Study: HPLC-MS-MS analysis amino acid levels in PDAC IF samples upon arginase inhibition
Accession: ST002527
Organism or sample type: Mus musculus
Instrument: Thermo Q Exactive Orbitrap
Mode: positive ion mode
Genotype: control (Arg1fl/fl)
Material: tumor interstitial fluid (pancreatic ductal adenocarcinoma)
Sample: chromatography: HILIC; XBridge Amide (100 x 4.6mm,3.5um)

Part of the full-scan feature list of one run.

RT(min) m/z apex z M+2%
7.85 80.9930 5.3e4 - -
7.87 178.0238 7.0e5 - -
7.87 130.0673 6.9e5 - -
7.87 162.0499 5.3e5 - -
7.87 184.0377 3.4e5 - -
7.87 168.0638 2.6e5 - -
7.87 200.0118 1.3e5 - -
7.87 201.0261 1.2e5 - -
7.87 74.0236 8.8e4 - -
7.87 98.9749 7.6e4 - -
7.87 174.1123 4.5e4 - -
7.90 207.2061 1.6e5 - -
7.90 173.0814 1.5e5 - -
7.90 119.0488 1.5e5 - -
7.90 60.0809 8.9e4 - -
7.90 75.0553 7.3e4 - -
7.92 105.1040 7.5e5 - -
7.92 123.0439 4.6e5 - -
7.92 127.0758 3.9e5 - -
7.92 194.1124 2.4e5 - -
7.92 147.0439 2.3e5 - -
7.92 294.9999 2.2e5 - -
7.92 176.0105 2.2e5 - -
7.92 310.9738 2.0e5 - -
7.92 420.0139 1.7e5 - -
7.92 104.6033 1.7e5 - -
7.92 103.6137 1.6e5 - -
7.92 182.0893 1.6e5 - -
7.92 144.0960 1.5e5 - -
7.92 348.9287 1.0e5 - -
7.92 244.2015 9.4e4 - -
7.92 183.0778 8.4e4 - -
7.92 326.9383 8.2e4 - -
7.92 187.9576 7.7e4 - -
7.92 404.2051 5.0e4 - -
7.92 204.0156 4.5e4 - -
7.94 330.0094 5.5e5 - -
7.94 141.0655 5.2e5 - -
7.94 126.0129 4.7e5 - -
7.94 148.1136 4.6e5 - -
7.94 189.0301 4.1e5 - -
7.94 149.9995 3.6e5 - -
7.94 196.1077 2.9e5 - -
7.94 265.0161 2.2e5 - -
7.94 306.0482 2.0e5 - -
7.94 165.1263 2.0e5 - -
7.94 105.0736 1.7e5 - -
7.94 76.0878 1.2e5 - -
7.94 248.1109 1.1e5 - -
7.94 499.1427 1.1e5 - -
7.94 319.1179 1.1e5 - -
7.94 326.9475 1.1e5 - -
7.94 147.1173 1.1e5 - -
7.94 190.1014 9.1e4 - -
7.94 288.9830 8.8e4 - -
7.97 198.0871 3.1e5 - -
7.97 126.0333 2.0e5 - -
7.97 204.9950 1.9e5 - -
7.97 368.1152 9.9e4 - -
7.97 96.0806 9.5e4 - -
7.99 144.0452 1.8e5 - -
7.99 275.0139 7.8e4 - -
7.99 89.0704 3.5e4 - -
8.01 261.1441 3.6e5 - -
8.01 133.0607 3.1e5 - -
8.01 270.0096 3.1e5 - -
8.01 88.0756 2.7e5 - -
8.01 288.9917 2.4e5 - -
8.01 126.6838 2.3e5 - -
8.01 168.0435 2.3e5 - -
8.01 125.3646 2.2e5 - -
8.01 395.0233 2.0e5 - -
8.01 295.1283 1.3e5 - -
8.01 332.5163 1.3e5 - -
8.01 257.1161 1.1e5 - -
8.01 447.3459 9.9e4 - -
8.01 230.0442 9.4e4 - -
8.01 64.9688 6.8e4 - -
8.01 264.1332 6.4e4 - -
8.04 252.0340 1.4e5 - -
8.04 186.0539 1.1e5 - -
8.04 144.0479 9.2e4 - -
8.06 80.9636 1.9e5 - -
8.09 126.0377 5.4e5 - -
8.09 126.0294 4.8e5 - -
8.09 497.1272 3.8e5 - -
8.09 116.0844 3.3e5 - -
8.09 104.0992 2.1e5 - -
8.09 122.0997 1.9e5 - -
8.09 104.0778 1.7e5 - -
8.09 185.0588 1.4e5 - -
8.09 104.1349 1.4e5 - -
8.09 104.0908 9.5e4 - -
8.09 249.0948 7.7e4 - -
8.09 113.0708 6.3e4 - -
8.11 388.0806 2.8e5 - -
8.11 394.0943 2.2e5 - -
8.11 157.0969 2.2e5 - -
8.11 163.1108 2.2e5 - -
8.11 435.9884 1.9e5 - -
8.11 104.1362 1.8e5 - -
8.11 404.0553 1.5e5 - -
8.11 116.6545 1.3e5 - -
8.11 451.9617 1.2e5 - -
8.11 231.1334 1.2e5 - -
8.11 332.2207 1.1e5 - -
8.11 246.0951 9.7e4 - -
8.11 174.1316 7.6e4 - -
8.11 279.0317 7.3e4 - -
8.13 243.1830 6.8e5 1 32
8.13 191.9819 2.2e5 - -
8.13 237.1473 1.4e5 - -
8.13 74.0721 1.3e5 - -
8.13 127.0500 1.2e5 - -
8.13 297.1437 9.9e4 - -
8.13 140.1077 9.2e4 - -
8.13 263.0675 7.8e4 - -
8.13 426.0365 7.0e4 - -
8.13 219.1225 6.4e4 - -
8.13 410.0599 6.3e4 - -
8.13 74.0785 5.0e4 - -
8.16 176.0080 6.0e5 - -
8.16 160.0341 4.6e5 - -
8.16 182.0219 3.0e5 - -
8.16 166.0480 2.5e5 - -
8.16 104.0990 2.1e5 - -
8.16 255.0649 2.1e5 - -
8.16 104.1440 2.1e5 - -
8.16 214.0382 1.7e5 - -
8.16 197.9956 1.4e5 - -
8.16 203.9315 1.3e5 - -
8.16 332.9551 1.2e5 - -
8.16 261.0784 1.1e5 - -
8.16 187.9576 8.8e4 - -
8.16 362.1202 8.4e4 - -
8.16 116.6559 8.4e4 - -
8.16 76.0941 4.0e4 - -
8.18 116.0564 3.2e5 - -
8.18 355.1094 2.7e5 - -
8.18 285.0130 1.3e5 - -
8.18 377.0914 9.7e4 - -
8.18 142.0860 9.6e4 - -
8.18 269.0394 9.5e4 - -
8.18 109.0758 7.3e4 - -
8.18 280.0733 6.3e4 - -
8.20 205.0679 4.5e5 - -
8.20 206.0479 2.4e5 - -
8.20 224.1252 2.1e5 - -
8.20 127.0322 1.6e5 - -
8.20 262.0809 1.5e5 - -
8.20 84.0807 1.3e5 - -
8.20 221.0418 9.2e4 - -
8.20 207.0987 9.0e4 - -
8.20 246.1072 8.2e4 - -
8.20 60.0808 7.9e4 - -
8.20 393.0648 7.6e4 - -
8.20 242.0525 6.1e4 - -
8.20 154.0261 6.0e4 - -
8.20 433.3303 4.0e4 - -
8.20 93.0649 3.5e4 - -
8.23 259.0921 6.8e4 - -
8.23 156.0418 6.7e4 - -
8.25 104.6053 3.2e4 - -
8.28 104.1124 4.8e5 - -
8.28 186.1056 4.2e5 - -
8.28 459.1832 1.2e5 - -
8.28 231.0930 1.1e5 - -
8.28 228.9731 1.1e5 - -
8.28 114.8926 1.0e5 - -
8.28 497.1385 8.5e4 - -
8.28 112.0886 8.2e4 - -
8.28 141.0478 7.4e4 - -
8.28 288.1484 6.9e4 - -
8.28 334.0816 6.9e4 - -
8.28 448.1050 6.3e4 - -
8.28 149.0708 4.9e4 - -
8.28 353.9873 4.6e4 - -
8.28 310.0358 4.5e4 - -
8.28 170.1174 4.2e4 - -
8.28 134.1063 3.8e4 - -
8.28 188.1279 3.5e4 - -
8.28 89.0708 2.8e4 - -
8.30 227.0789 4.3e5 1 -
8.30 219.0263 3.5e5 - -
8.30 203.0523 3.5e5 - -
8.30 279.0382 2.8e5 - -
8.30 198.0970 2.5e5 - -
8.30 211.1049 2.5e5 - -
8.30 317.0552 1.9e5 - -
8.30 289.1436 1.7e5 - -
8.30 293.0628 1.6e5 - -
8.30 279.0472 1.6e5 - -
8.30 196.0966 1.4e5 - -
8.30 227.1134 1.3e5 - -
8.30 263.0737 1.2e5 - -
8.30 320.0643 1.2e5 - -
8.30 215.2227 9.7e4 - -
8.30 481.1648 8.8e4 - -
8.30 277.0889 8.5e4 - -
8.30 339.0589 8.5e4 - -
8.30 224.0617 7.2e4 - -
8.30 107.0743 7.0e4 - -
8.30 290.0330 6.8e4 - -
8.30 143.1177 6.6e4 - -
8.30 245.1064 6.4e4 - -
8.30 286.9314 5.6e4 - -
8.30 109.0810 5.3e4 - -
8.30 244.9470 5.3e4 - -
8.30 302.9054 4.9e4 - -
8.30 185.0918 4.4e4 - -
8.30 180.1017 3.9e4 - -
8.30 190.9714 3.6e4 - -
8.30 173.0920 2.7e4 - -
8.32 189.1230 5.7e5 1 -
8.32 104.1136 2.4e5 - -
8.32 203.1388 1.2e5 - -
8.32 110.0600 9.8e4 - -
8.32 264.9497 7.2e4 - -
8.32 163.0713 4.3e4 - -
8.32 263.0609 4.2e4 - -
8.32 225.0343 4.0e4 - -
8.32 359.1234 3.7e4 - -
8.32 306.0066 3.7e4 - -
8.32 145.0495 3.5e4 - -
8.35 180.0899 1.4e5 - -
8.35 311.1235 7.7e4 - -
8.35 241.0082 6.9e4 - -
8.35 288.0743 5.1e4 - -
8.35 139.0500 4.8e4 - -
8.37 160.0967 3.6e5 - -
8.37 247.1286 1.7e5 - -
8.37 210.1332 1.7e5 - -
8.37 176.1278 1.4e5 - -
8.37 98.9188 9.6e4 - -
8.37 375.0976 9.2e4 - -
8.37 184.0901 8.6e4 - -
8.37 198.0524 7.0e4 - -
8.37 301.0289 5.2e4 - -
8.37 337.0430 3.8e4 - -
8.37 244.1905 3.4e4 - -
8.37 304.1750 2.9e4 - -
8.37 150.0769 2.9e4 - -
8.37 199.0478 2.6e4 - -
8.39 161.0917 2.4e5 - -
8.39 158.1649 2.1e5 - -
8.39 143.0814 2.0e5 - -
8.39 106.0861 1.5e5 - -
8.39 252.1438 1.2e5 - -
8.39 60.0558 9.9e4 - -
8.39 292.1019 7.1e4 - -
8.39 346.3308 6.8e4 - -
8.39 190.1182 6.7e4 - -
8.39 61.0479 2.8e4 - -
8.42 310.1127 5.4e5 1 -
8.42 131.1178 4.8e5 - -
8.42 213.0632 4.7e5 - -
8.42 267.1335 3.5e5 1 -
8.42 129.1386 3.3e5 - -
8.42 194.1173 3.3e5 - -
8.42 112.8955 3.2e5 - -
8.42 124.0868 3.2e5 - -
8.42 96.9217 3.1e5 - -
8.42 120.1016 2.3e5 - -
8.42 162.9972 2.2e5 - -
8.42 245.1856 1.7e5 - -
8.42 332.0946 1.3e5 - -
8.42 215.1387 1.1e5 - -
8.42 158.1537 9.4e4 - -
8.42 217.1180 7.0e4 - -
8.42 196.9521 6.5e4 - -
8.42 82.9448 6.0e4 - -
8.42 228.2317 5.3e4 - -
8.42 203.1831 4.6e4 - -
8.42 261.1305 3.8e4 - -
8.42 300.2013 3.3e4 - -
8.42 127.1227 3.1e4 - -
8.42 330.9351 3.1e4 - -
8.44 178.9713 3.2e5 - -
8.44 257.0030 3.2e5 - -
8.44 197.0894 2.4e5 - -
8.44 241.0292 2.3e5 - -
8.44 202.9691 2.0e5 - -
8.44 146.0188 2.0e5 - -
8.44 194.9453 1.5e5 - -
8.44 176.1390 1.4e5 - -
8.44 148.0427 1.3e5 - -
8.44 186.9949 1.3e5 - -
8.44 272.9767 1.2e5 - -
8.44 348.0683 1.2e5 - -
8.44 246.2061 1.2e5 - -
8.44 200.9532 8.4e4 - -
8.44 233.0769 7.2e4 - -
8.44 230.1577 7.2e4 - -
8.44 130.1589 6.2e4 - -
8.44 166.9502 5.9e4 - -
8.44 252.9718 5.5e4 - -
8.44 200.1641 5.2e4 - -
8.44 259.0575 5.1e4 - -
8.44 370.0502 4.9e4 - -
8.44 270.9824 4.8e4 - -
8.44 256.1750 4.7e4 - -
8.44 139.0865 4.2e4 - -
8.44 138.0913 3.7e4 - -
8.44 255.0083 3.7e4 - -
8.47 164.1278 2.3e5 - -
8.47 105.1131 2.1e5 - -
8.47 138.9381 1.8e5 - -
8.47 235.9929 1.7e5 - -
8.47 218.9428 1.7e5 - -
8.47 153.9910 1.3e5 - -
8.47 244.0939 1.1e5 - -
8.47 135.0027 1.1e5 - -
8.47 150.9766 1.1e5 - -
8.47 220.0188 9.6e4 - -
8.47 187.1074 9.6e4 - -
8.47 144.9274 9.1e4 - -
8.47 122.9642 8.4e4 - -
8.47 431.1395 8.2e4 - -
8.47 208.0635 7.5e4 - -
8.47 160.9013 7.4e4 - -
8.47 277.1043 6.7e4 - -
8.47 170.1286 6.6e4 - -
8.47 208.1623 5.9e4 - -
8.47 216.9273 5.8e4 - -
8.47 213.0153 5.5e4 - -
8.47 82.0263 5.1e4 - -
8.47 62.9819 4.6e4 - -
8.47 248.1632 4.5e4 - -
8.47 129.0656 4.3e4 - -
8.47 120.0555 3.8e4 - -
8.49 162.0767 4.9e5 - -
8.49 162.0857 2.8e5 - -
8.49 78.9556 1.9e5 - -
8.49 92.0163 1.7e5 - -
8.49 94.9296 1.6e5 - -
8.49 102.0914 9.3e4 - -
8.49 147.1621 8.3e4 - -
8.49 278.9547 7.0e4 - -
8.49 112.1121 6.9e4 - -
8.52 118.1225 6.3e5 - -
8.52 165.9661 2.5e5 - -
8.52 220.1652 1.8e5 - -
8.52 153.9999 1.8e5 - -
8.52 138.0258 9.6e4 - -
8.52 106.0456 6.9e4 - -
8.52 290.1596 4.5e4 - -
8.54 149.9926 6.8e5 - -
8.54 134.0185 5.4e5 - -
8.54 367.1489 3.9e5 - -
8.54 163.0778 2.4e5 - -
8.54 161.1547 2.4e5 - -
8.54 135.0884 2.3e5 - -
8.54 75.0570 1.2e5 - -
8.54 419.3143 8.8e4 - -
8.54 103.0389 8.5e4 - -
8.54 160.1335 7.2e4 - -
8.54 230.0786 6.1e4 - -
8.54 147.0782 5.5e4 - -
8.54 105.0656 5.3e4 - -
8.56 192.0143 6.0e5 - -
8.56 265.2117 5.7e5 - -
8.56 176.0405 3.7e5 - -
8.56 207.9880 2.2e5 - -
8.56 72.0550 1.5e5 - -
8.56 230.0445 1.4e5 - -
8.56 191.1247 9.6e4 - -
8.56 147.0843 7.2e4 - -
8.56 172.1330 7.0e4 - -
8.58 162.1351 4.7e5 - -
8.58 162.0997 3.2e5 - -
8.58 91.0519 2.2e5 - -
8.58 432.1699 1.3e5 - -
8.58 271.0708 1.1e5 - -
8.61 285.1274 7.1e5 - -
8.61 293.1814 5.7e5 - -
8.61 152.0220 3.3e5 - -
8.61 162.0978 2.9e5 - -
8.61 180.0034 2.5e5 - -
8.61 301.1017 1.7e5 - -
8.61 162.1301 1.7e5 - -
8.61 416.1965 1.6e5 - -
8.61 255.0643 1.6e5 - -
8.61 165.1196 1.5e5 - -
8.61 185.0136 1.3e5 - -
8.61 134.1173 1.1e5 - -
8.61 60.0801 7.3e4 - -
8.63 264.1427 2.7e5 - -
8.63 164.0293 1.7e5 - -
8.63 231.1701 1.2e5 - -
8.63 60.0808 1.1e5 - -
8.63 162.1563 6.6e4 - -
8.66 132.0847 5.4e5 - -
8.66 427.1340 4.7e5 - -
8.66 132.0944 3.5e5 - -
8.66 132.1289 2.8e5 - -
8.66 127.0802 1.5e5 - -
8.66 162.1851 1.4e5 - -
8.66 87.0786 1.3e5 - -
8.66 155.0555 9.8e4 - -
8.66 210.5663 9.4e4 - -
